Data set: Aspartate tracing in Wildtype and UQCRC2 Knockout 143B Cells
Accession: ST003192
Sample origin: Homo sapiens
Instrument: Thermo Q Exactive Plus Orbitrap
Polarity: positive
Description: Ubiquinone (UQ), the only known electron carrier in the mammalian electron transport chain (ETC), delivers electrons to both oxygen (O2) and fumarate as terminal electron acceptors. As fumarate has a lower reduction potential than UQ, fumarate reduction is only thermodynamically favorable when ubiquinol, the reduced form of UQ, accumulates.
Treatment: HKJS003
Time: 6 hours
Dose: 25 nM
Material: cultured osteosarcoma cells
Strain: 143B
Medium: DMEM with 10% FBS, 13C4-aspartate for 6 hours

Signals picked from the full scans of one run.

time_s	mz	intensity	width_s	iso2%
448	279.118	7.9e4	13	-
448	131.070	5.3e4	44	-
448	147.022	5.3e4	16	-
448	186.076	5.0e4	15	-
448	124.024	4.7e4	13	-
448	243.108	4.3e4	13	-
448	295.226	3.6e4	26	-
448	198.983	3.4e4	16	-
449	139.988	1.5e5	42	-
449	204.086	1.1e5	17	-
449	165.051	5.4e4	18	-
449	125.096	4.0e4	23	-
449	177.051	3.2e4	12	-
449	216.123	3.0e4	13	-
449	418.379	2.9e4	13	-
449	157.086	2.4e4	7	-
451	344.090	1.0e5	15	-
451	117.960	1.0e5	71	-
451	422.105	6.0e4	17	-
451	177.001	5.2e4	19	-
451	171.141	5.0e4	51	-
451	231.134	3.3e4	12	-
451	611.184	3.3e4	28	-
451	125.060	2.9e4	10	-
451	214.180	2.8e4	12	-
452	406.131	2.2e5	17	-
452	203.102	1.6e5	17	-
452	132.089	9.8e4	165	-
452	222.097	4.4e4	20	-
452	617.218	3.5e4	13	-
454	168.077	2.2e5	15	-
454	138.055	6.5e4	23	-
454	291.021	6.5e4	13	-
454	113.071	6.1e4	124	-
454	173.021	5.6e4	13	-
454	113.116	3.6e4	39	-
455	269.039	1.6e5	13	-
455	289.048	1.1e5	28	-
455	293.063	8.0e4	15	-
455	429.207	4.5e4	20	-
